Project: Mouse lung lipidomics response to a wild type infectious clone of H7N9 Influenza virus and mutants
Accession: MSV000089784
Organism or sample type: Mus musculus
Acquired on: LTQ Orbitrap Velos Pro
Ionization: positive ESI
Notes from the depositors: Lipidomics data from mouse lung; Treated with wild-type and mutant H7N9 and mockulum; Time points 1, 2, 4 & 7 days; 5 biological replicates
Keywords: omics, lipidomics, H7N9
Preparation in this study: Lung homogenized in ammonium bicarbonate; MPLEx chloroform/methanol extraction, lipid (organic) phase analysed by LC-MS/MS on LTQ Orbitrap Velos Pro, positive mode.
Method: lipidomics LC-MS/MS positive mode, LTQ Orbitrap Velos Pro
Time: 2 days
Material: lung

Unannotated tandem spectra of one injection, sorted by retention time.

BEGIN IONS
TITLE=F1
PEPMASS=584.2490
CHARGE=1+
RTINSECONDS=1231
433.1489 999
434.1112 61
435.1097 112
539.1895 178
END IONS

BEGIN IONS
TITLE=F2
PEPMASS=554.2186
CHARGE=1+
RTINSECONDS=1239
327.2360 79
366.3417 43
413.3329 36
433.1327 186
451.3591 40
466.5310 50
473.2441 139
480.2882 36
491.2666 447
493.4569 90
494.2640 253
495.2291 52
496.4545 128
508.6607 87
509.3358 496
510.0600 44
516.2444 50
517.6233 43
519.4442 54
536.2540 315
537.2375 999
538.3250 41
END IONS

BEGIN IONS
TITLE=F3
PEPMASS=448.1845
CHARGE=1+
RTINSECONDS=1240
171.1313 44
243.0614 115
361.2831 43
371.0616 119
372.0883 999
386.3262 29
389.2644 45
391.3143 63
393.0847 390
403.1541 135
404.1096 401
413.3437 21
417.2773 51
421.4234 32
430.3499 39
431.2623 296
432.2397 45
433.1224 94
END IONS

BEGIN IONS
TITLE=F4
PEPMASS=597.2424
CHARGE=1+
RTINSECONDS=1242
323.3017 124
433.0727 134
456.3499 192
478.3471 154
490.0434 198
492.2303 116
504.2287 136
516.5095 160
523.5662 130
533.5109 220
534.4762 240
536.3311 119
537.3474 211
538.4086 147
539.4865 547
551.4410 528
552.4542 372
562.5699 117
565.5242 146
578.3569 175
579.4154 999
580.2039 273
END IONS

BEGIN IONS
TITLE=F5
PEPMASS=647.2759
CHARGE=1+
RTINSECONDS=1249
343.2440 129
363.1100 113
529.3733 130
535.4798 195
562.2473 128
571.4002 127
573.5033 242
584.4132 208
585.7265 156
587.4065 569
588.4860 241
589.4022 210
591.1238 113
602.2545 229
603.3737 139
604.4177 200
605.2556 116
611.4836 122
615.5668 118
628.6595 530
629.6606 999
630.5737 354
END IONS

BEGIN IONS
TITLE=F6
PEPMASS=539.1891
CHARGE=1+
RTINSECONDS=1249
104.1068 47
147.0204 230
149.0447 173
151.0414 54
165.0309 56
184.0726 88
281.0520 51
282.0517 152
283.0477 134
284.0478 111
299.0620 134
300.0622 161
301.0583 160
302.0589 104
321.0284 786
377.0912 999
378.0934 50
379.0974 93
416.0327 48
418.0363 156
483.1264 163
539.1887 133
END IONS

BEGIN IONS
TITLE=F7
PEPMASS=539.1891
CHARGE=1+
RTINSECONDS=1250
282.0932 23
283.1269 38
284.1097 22
377.1205 999
378.0160 76
379.1169 67
433.1839 580
434.2565 41
435.2654 85
476.4499 23
482.3092 28
483.1760 489
493.5078 27
494.4390 30
506.2307 146
520.5623 50
521.5879 94
522.2271 441
END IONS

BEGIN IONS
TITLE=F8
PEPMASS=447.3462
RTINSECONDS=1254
85.1217 174
141.1095 708
148.9899 43
288.2157 60
289.1284 999
291.2573 32
293.3390 84
307.1205 334
335.2293 33
342.9763 41
349.2216 30
365.1162 41
384.3001 57
387.3202 64
389.3056 35
390.8913 43
402.3014 141
403.2648 34
405.2363 41
411.3536 56
429.3571 265
431.0963 922
END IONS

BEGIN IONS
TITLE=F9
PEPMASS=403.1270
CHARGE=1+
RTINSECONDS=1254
112.0720 32
135.0625 45
137.0585 36
152.1521 33
197.0777 39
197.1815 31
202.2165 62
267.2681 126
268.2724 45
283.2632 999
284.2666 273
305.7504 27
329.1653 30
343.1937 98
344.7645 34
347.1436 41
361.2638 33
END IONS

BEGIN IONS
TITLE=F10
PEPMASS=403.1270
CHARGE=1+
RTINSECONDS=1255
123.1042 55
170.0633 40
202.2123 132
255.0770 36
267.3300 34
283.2252 999
284.1971 226
303.3295 44
313.2793 35
314.8185 34
328.9542 347
340.2416 156
343.2434 215
344.2497 64
347.2711 44
357.3643 72
358.2132 339
361.1735 60
367.2437 42
384.6634 88
385.2767 272
386.3282 100
END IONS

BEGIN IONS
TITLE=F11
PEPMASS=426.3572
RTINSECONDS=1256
137.0696 26
157.0301 34
163.1392 29
227.2025 44
241.1862 48
247.2540 59
255.1721 54
265.2818 227
269.0936 126
283.2458 134
297.1728 80
311.3575 93
317.1940 31
345.2646 38
363.3250 176
366.2189 74
367.2867 514
368.2078 96
380.4184 26
381.3014 999
408.2553 314
409.2767 251
END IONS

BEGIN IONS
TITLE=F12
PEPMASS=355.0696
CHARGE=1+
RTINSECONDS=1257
103.0753 29
266.9984 89
267.9986 161
269.9785 49
285.0093 392
286.0094 999
310.9768 27
340.0403 32
END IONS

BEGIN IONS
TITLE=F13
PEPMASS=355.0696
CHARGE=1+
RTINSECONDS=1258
104.0663 85
175.1209 137
176.1327 148
177.1886 113
199.0473 66
246.2728 82
253.2105 68
264.2555 322
265.1886 54
266.9241 335
267.9628 815
269.0112 69
282.2788 79
293.2200 126
296.1263 177
297.2019 52
311.0878 999
311.9269 51
320.2150 94
337.2549 119
338.3358 622
339.1959 352
END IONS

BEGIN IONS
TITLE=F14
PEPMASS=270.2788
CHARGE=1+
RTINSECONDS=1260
97.0080 31
122.0903 21
124.1024 23
156.0735 34
158.1247 999
159.0170 25
168.1895 21
195.0456 33
207.0406 61
210.1459 62
212.0991 27
224.2591 22
225.2239 46
235.2214 80
252.1953 947
253.2880 420
END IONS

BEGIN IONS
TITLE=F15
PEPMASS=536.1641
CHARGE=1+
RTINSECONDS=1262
100.1121 25
104.1070 278
147.0654 47
149.0447 636
167.0552 109
173.0805 70
184.0731 642
221.0839 132
223.0632 101
225.0429 44
239.0942 58
281.0510 832
299.0616 999
326.9655 78
341.0179 103
344.9760 263
355.0695 21
359.0281 173
415.0363 403
518.3602 46
END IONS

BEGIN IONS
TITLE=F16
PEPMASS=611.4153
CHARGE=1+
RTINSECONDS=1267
117.0095 41
149.0448 251
195.0329 40
221.0841 317
222.0850 165
239.0946 191
240.0953 72
281.0518 105
282.0524 96
285.0094 281
286.0100 225
299.0618 168
300.0619 166
355.0692 725
356.0699 999
400.9807 45
401.9869 133
415.0340 48
416.0368 130
418.9926 45
419.9937 50
447.1714 44
END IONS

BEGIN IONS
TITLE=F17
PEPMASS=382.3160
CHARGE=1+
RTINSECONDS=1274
103.0533 999
175.1214 422
222.1927 27
308.3733 46
319.2521 89
322.1367 41
336.1978 33
337.2089 193
338.0698 22
346.2494 25
364.3710 340
365.2880 69
END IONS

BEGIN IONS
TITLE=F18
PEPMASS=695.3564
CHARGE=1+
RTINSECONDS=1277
233.1124 174
349.3282 277
357.9962 340
436.3434 251
447.3691 186
510.2362 247
542.4834 168
547.4926 278
552.6486 230
561.5341 277
597.6652 230
610.4741 804
614.6551 247
631.7330 172
634.5689 258
637.4935 269
640.8868 164
659.5554 214
677.4975 999
678.5293 372
686.2520 545
687.2485 202
END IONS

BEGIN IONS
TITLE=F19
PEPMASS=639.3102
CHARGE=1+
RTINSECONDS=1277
337.0233 36
338.0268 36
339.0276 24
393.0862 52
394.0898 80
395.0907 67
470.1169 20
471.1221 30
525.1752 38
526.1827 174
527.1848 350
582.2446 228
583.2477 999
639.3107 121
END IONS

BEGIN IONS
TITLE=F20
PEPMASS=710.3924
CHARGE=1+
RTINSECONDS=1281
311.3466 87
451.3521 83
461.8609 125
466.2726 80
479.8882 80
525.4442 251
569.4590 314
623.3334 104
628.5327 169
629.4722 147
636.6088 90
637.4718 305
638.2971 100
647.6847 469
650.3093 299
651.4507 217
652.4454 205
664.4926 100
665.4966 267
669.4142 337
692.3938 999
693.4689 289
END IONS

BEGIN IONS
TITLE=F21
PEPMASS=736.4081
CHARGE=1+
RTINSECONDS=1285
183.9234 233
184.9069 50
550.6346 36
551.4626 148
595.3919 27
596.3381 27
637.3140 213
662.5546 27
673.4736 55
676.6526 40
678.5962 20
691.4879 39
700.4120 24
718.9747 999
736.4083 217
END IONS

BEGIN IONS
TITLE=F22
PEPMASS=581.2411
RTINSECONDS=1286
147.1170 18
239.0470 25
295.1096 17
337.0241 103
393.0868 222
394.0900 23
469.1178 105
470.1209 15
525.1798 670
526.1837 119
581.2427 999
END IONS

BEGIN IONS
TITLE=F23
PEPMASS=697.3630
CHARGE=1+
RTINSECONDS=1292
325.1196 67
411.2791 32
417.1912 37
512.5058 141
551.4641 34
556.4924 42
570.4828 36
573.6168 51
575.0867 25
599.6052 353
610.4039 31
613.1605 26
637.3510 999
638.4795 162
639.4390 106
659.4697 34
661.3866 30
665.4938 32
666.3451 26
667.4311 25
679.4659 212
688.6780 36
END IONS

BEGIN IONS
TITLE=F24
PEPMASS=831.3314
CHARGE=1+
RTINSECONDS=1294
112.9404 43
116.9680 360
118.0789 41
123.9300 42
129.8368 49
133.1745 49
184.0729 602
186.0485 54
195.0355 999
207.9972 66
336.8662 53
488.6546 41
489.2805 44
555.2266 50
610.0060 46
743.4531 90
END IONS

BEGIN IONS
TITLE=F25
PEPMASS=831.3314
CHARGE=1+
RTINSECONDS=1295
183.9555 21
194.9189 999
283.3014 40
645.5148 105
646.5477 79
659.2123 25
689.7034 28
690.7106 36
732.6071 23
743.5244 64
744.4979 24
770.8119 21
771.6125 50
785.7611 31
795.5835 25
812.5757 103
813.6019 108
814.5728 29
END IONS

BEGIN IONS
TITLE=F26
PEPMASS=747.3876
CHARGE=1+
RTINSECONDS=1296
92.0289 80
105.9394 68
118.8934 81
142.9478 87
168.7999 74
179.1234 82
181.8853 70
184.0730 999
185.0760 87
186.1066 71
293.7809 67
311.9976 85
352.1801 70
375.2266 84
463.2170 433
465.2333 163
474.0544 71
519.9279 73
595.2872 89
649.5170 82
662.3060 92
678.1713 82
END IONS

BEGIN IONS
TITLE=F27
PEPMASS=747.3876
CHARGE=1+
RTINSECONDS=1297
184.1825 168
364.2731 129
463.3315 198
548.3999 136
562.5896 175
606.4854 310
611.4712 130
620.4283 132
631.6348 214
649.6625 912
662.4027 224
684.5271 276
687.5424 255
688.6670 217
689.5557 234
691.5221 133
702.4728 416
703.6416 205
713.9105 150
725.7336 315
729.6462 999
730.5836 384
END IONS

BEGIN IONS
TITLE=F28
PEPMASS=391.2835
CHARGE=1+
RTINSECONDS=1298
113.0571 347
148.9908 988
166.9672 220
251.0319 156
261.1295 193
279.1290 999
280.1207 22
333.1630 22
337.3419 20
346.2759 29
373.2176 102
374.1317 44
END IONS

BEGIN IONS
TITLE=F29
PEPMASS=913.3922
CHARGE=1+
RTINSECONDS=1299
423.3935 142
434.1890 134
508.3467 127
509.4257 126
586.7778 122
633.3105 173
649.4733 130
659.5385 411
660.4744 148
689.7585 121
728.6078 662
808.5396 161
825.7446 196
826.6974 532
845.4589 181
850.7332 156
863.5774 152
869.6550 139
877.5071 303
895.1555 999
895.8342 245
904.0594 137
END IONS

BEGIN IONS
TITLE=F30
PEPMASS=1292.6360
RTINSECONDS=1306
295.0019 61
485.0532 60
558.5303 84
634.3841 152
637.3774 32
654.3834 127
660.3731 75
806.9703 106
890.4669 58
920.5516 33
974.8853 999
1012.5757 251
1030.3171 99
1153.1547 131
1156.7001 159
1181.1847 141
1187.2490 142
1203.8320 91
1231.7714 130
1248.7837 94
1256.5166 318
1275.3009 77
END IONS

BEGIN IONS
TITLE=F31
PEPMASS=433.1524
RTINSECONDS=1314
141.1299 75
210.9476 86
215.1297 87
223.0748 71
245.0424 75
269.0579 75
271.2336 103
275.2141 92
279.0869 228
289.1720 141
319.0359 84
320.9926 970
322.8990 594
334.2222 55
335.2158 999
370.2609 56
375.3330 55
377.1148 687
377.9892 51
388.3468 111
415.4692 260
416.2538 77
END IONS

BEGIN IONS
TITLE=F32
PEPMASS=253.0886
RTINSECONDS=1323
97.1076 35
111.0876 66
127.1442 61
135.0191 25
147.1626 23
163.2083 22
169.0269 65
174.9884 21
177.0841 30
179.1006 40
189.2156 73
192.9776 72
195.0740 423
196.1145 22
197.1914 47
207.1510 114
210.8976 671
217.1939 273
224.0987 28
225.1070 59
235.1472 999
236.1854 72
END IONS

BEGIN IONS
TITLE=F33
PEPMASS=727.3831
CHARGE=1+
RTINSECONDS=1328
219.1349 120
231.1780 81
375.3564 25
492.3685 21
496.3044 24
607.7178 61
629.6144 100
667.4050 40
669.3533 999
670.3666 33
691.4954 22
709.4038 121
END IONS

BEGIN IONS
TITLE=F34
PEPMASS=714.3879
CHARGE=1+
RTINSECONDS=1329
181.0252 43
184.0733 23
245.0930 27
283.1090 45
283.2628 103
313.1195 125
369.1823 573
501.1418 21
557.2054 312
613.2676 999
669.3304 970
END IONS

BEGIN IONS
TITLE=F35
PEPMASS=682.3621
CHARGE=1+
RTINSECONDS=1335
184.0736 33
393.0852 28
525.1794 193
581.2419 999
637.3045 449
END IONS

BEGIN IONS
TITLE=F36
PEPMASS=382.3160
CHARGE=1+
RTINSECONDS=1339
103.0449 999
175.0114 441
290.3177 30
294.2730 29
324.0856 35
337.2950 292
338.3014 41
340.3419 23
347.3327 33
364.2956 279
365.2785 104
END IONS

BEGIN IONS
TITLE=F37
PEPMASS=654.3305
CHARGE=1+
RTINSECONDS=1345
185.0738 26
342.3516 21
363.3665 21
469.3994 94
563.5253 30
573.4994 78
591.5520 99
596.6591 39
598.4664 27
609.3539 175
610.5991 31
618.4431 25
636.3337 181
637.3476 999
638.2701 33
END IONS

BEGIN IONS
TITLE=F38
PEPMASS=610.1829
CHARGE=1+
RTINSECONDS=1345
149.0446 151
167.0555 25
184.0728 353
185.0765 76
193.1212 21
221.0837 285
225.0424 23
239.0943 125
266.9984 50
281.0506 145
285.0092 274
299.0613 185
344.9757 42
355.0691 999
400.9836 125
415.0359 96
418.9931 59
END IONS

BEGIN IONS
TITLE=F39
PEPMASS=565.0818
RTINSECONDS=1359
184.0399 36
314.2097 53
355.2925 42
364.3209 73
365.2679 37
371.1835 999
371.9337 57
423.0895 40
435.3313 41
489.4650 35
504.2259 56
505.2750 131
506.3228 52
507.3102 61
509.2469 120
520.4019 72
529.3895 83
535.0311 33
546.4569 138
547.4203 284
548.3671 102
549.3593 62
END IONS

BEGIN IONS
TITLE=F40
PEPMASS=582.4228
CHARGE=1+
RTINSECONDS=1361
283.9420 24
371.1056 77
433.1683 33
439.6797 49
441.4296 143
449.4979 24
450.3780 34
470.2589 25
481.2845 26
501.4151 33
506.3105 24
519.4333 249
523.5092 71
524.3872 999
525.2377 127
526.2067 672
527.2438 85
537.5110 310
552.6443 72
564.3793 348
565.4769 79
574.4442 26
END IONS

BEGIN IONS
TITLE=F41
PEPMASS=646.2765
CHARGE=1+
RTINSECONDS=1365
183.9484 38
207.9843 46
225.9426 706
226.8615 44
289.0274 70
305.9475 333
344.0321 50
346.0587 112
483.4639 38
505.5843 223
506.3933 758
507.3974 112
544.3541 42
583.4506 80
586.3530 47
587.4097 105
601.5929 54
602.4247 316
610.4195 45
628.2744 999
629.2958 196
637.6826 62
END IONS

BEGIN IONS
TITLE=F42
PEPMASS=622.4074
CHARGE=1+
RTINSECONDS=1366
183.9799 999
481.3973 61
559.5596 22
562.3707 111
563.3116 54
564.3304 39
577.4926 36
578.5931 46
587.4871 20
604.5321 111
605.5889 31
END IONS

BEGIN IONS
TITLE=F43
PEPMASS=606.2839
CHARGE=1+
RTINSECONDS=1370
184.0668 36
243.1520 27
265.2036 143
266.2424 36
267.2291 61
268.0864 33
294.1082 37
321.3640 57
322.0265 386
364.3561 94
465.3925 32
516.3979 109
529.3143 21
531.4857 40
532.5331 33
545.4219 27
546.3800 347
548.3651 71
561.4158 36
588.3148 999
589.1492 54
END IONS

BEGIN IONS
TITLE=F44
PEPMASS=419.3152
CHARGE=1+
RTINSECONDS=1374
100.1296 36
127.0636 522
149.0121 163
167.0376 35
265.2086 154
274.2820 83
275.1018 999
279.1734 111
293.1315 430
307.1454 126
331.3487 31
335.3933 35
356.2913 33
359.0782 108
361.1984 49
363.2141 59
374.2735 192
375.1849 30
376.9531 53
383.3313 51
401.3801 339
402.3590 99
END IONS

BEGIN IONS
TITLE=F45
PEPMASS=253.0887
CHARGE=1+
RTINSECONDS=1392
98.9672 28
135.0367 32
139.1213 43
141.1129 60
151.1588 73
155.1535 36
169.0893 88
171.1992 53
177.0565 41
179.0704 46
193.1331 246
195.0546 385
195.7813 30
207.2070 122
210.0907 26
211.0805 626
212.0732 45
217.2456 188
221.2617 28
225.2225 29
235.1451 999
236.0710 27
END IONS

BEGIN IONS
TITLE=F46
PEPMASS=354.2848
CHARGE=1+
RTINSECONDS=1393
103.0109 999
175.0257 703
266.9253 52
294.3623 20
309.1951 76
318.2064 22
336.3463 155
337.2166 403
END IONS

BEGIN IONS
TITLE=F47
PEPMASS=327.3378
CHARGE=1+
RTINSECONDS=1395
98.9842 999
153.0703 30
174.9921 199
233.0356 31
END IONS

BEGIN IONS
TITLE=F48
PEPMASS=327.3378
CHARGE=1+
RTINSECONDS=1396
174.9498 110
195.0737 21
197.0922 33
250.9978 999
252.0902 37
253.2089 47
267.2092 75
281.2739 27
282.2108 27
283.2739 34
285.2032 30
309.2127 186
310.1840 26
END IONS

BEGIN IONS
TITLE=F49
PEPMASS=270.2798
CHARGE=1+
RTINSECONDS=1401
111.0985 37
138.1461 82
154.0925 26
158.1419 361
163.1654 28
178.0513 30
189.0241 23
192.2354 38
196.1438 60
199.1317 21
207.0579 112
210.2428 81
211.0794 38
212.0879 24
213.1093 25
214.2282 49
225.2479 32
228.1836 27
235.2276 182
252.1768 999
253.2797 591
261.2776 44
END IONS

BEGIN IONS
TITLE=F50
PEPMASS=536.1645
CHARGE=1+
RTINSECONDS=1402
147.0655 44
149.0447 577
167.0551 112
184.0729 34
221.0839 137
223.0632 103
225.0435 31
239.0947 59
281.0509 804
299.0615 999
326.9652 61
341.0175 102
344.9758 239
355.0691 24
359.0281 166
395.3152 22
415.0363 453
503.1067 21
END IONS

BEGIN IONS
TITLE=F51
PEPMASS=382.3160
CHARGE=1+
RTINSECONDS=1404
96.9037 31
103.0753 999
104.1393 29
119.0701 48
123.1169 40
165.0945 24
169.8546 30
174.8794 34
190.8948 33
196.2528 28
200.8131 33
212.9911 32
336.1934 32
357.6583 32
364.3214 37
END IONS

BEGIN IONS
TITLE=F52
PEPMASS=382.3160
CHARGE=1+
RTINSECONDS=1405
103.0665 999
175.0506 549
284.2599 21
308.1121 20
319.1219 22
322.3416 55
337.2104 328
364.3611 347
365.3308 108
END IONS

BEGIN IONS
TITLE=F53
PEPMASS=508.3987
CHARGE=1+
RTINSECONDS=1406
305.1920 23
307.1057 227
367.3063 117
445.2658 999
463.2605 351
490.3349 216
491.2950 24
END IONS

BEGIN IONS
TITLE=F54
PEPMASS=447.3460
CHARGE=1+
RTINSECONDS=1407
99.0493 170
141.0281 688
149.0009 79
163.0664 30
286.8515 41
289.0361 999
293.3143 26
307.2535 374
313.3068 52
343.1499 56
348.2440 30
371.2632 25
384.2974 42
387.2659 135
389.2426 43
401.3783 32
402.2628 78
411.2451 29
429.2784 315
430.2055 73
431.0803 745
432.2896 24
END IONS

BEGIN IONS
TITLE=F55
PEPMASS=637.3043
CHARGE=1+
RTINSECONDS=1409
100.1121 35
184.0729 58
337.0229 75
393.0858 169
469.1156 51
525.1786 410
581.2416 999
637.3046 108
END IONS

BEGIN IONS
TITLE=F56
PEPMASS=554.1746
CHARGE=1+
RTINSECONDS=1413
327.2431 44
369.3582 41
371.1530 269
424.2746 73
449.3210 73
455.4438 50
473.5343 135
480.2740 40
490.5358 84
491.4777 532
492.1880 54
493.4309 85
494.3995 74
495.4477 42
496.4755 68
508.5584 108
509.4342 992
518.5305 54
519.4065 102
535.4369 293
536.3868 364
537.4785 999
END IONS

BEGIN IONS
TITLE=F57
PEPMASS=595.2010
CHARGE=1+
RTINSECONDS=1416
341.2639 114
356.7939 153
373.0145 300
393.2163 151
405.3680 117
433.2319 130
454.4188 292
455.9185 165
488.2104 180
496.0309 118
521.5939 120
531.1151 171
535.1961 292
537.2104 379
539.0752 127
549.5997 146
550.4818 280
551.4633 139
559.3855 176
576.7831 380
577.4932 999
578.8215 340
END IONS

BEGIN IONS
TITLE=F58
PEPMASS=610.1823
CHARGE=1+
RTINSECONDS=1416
149.0447 161
167.0551 31
184.0731 82
221.0839 294
225.0426 24
239.0946 137
266.9992 50
281.0510 156
285.0094 304
299.0615 203
344.9764 49
355.0695 999
400.9836 120
415.0367 105
418.9947 65
END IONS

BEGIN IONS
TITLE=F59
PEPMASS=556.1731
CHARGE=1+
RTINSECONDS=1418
184.0920 110
194.2140 117
251.0764 83
298.1817 97
321.2913 83
334.3562 79
371.2537 190
372.1014 347
373.1212 913
462.2476 139
475.3715 160
492.5241 83
493.4846 249
496.4263 95
510.6118 87
511.4614 155
512.2003 118
520.2269 116
524.6782 84
537.8049 143
538.5472 999
539.5515 970
END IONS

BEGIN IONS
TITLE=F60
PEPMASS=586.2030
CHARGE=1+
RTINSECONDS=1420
223.0040 37
225.0892 43
356.0451 21
357.1019 31
358.1588 24
359.1089 45
371.0817 101
372.0828 188
373.0865 903
374.0739 560
375.0765 999
375.8561 23
449.1847 26
522.1971 36
523.0991 283
541.2948 37
568.3562 27
END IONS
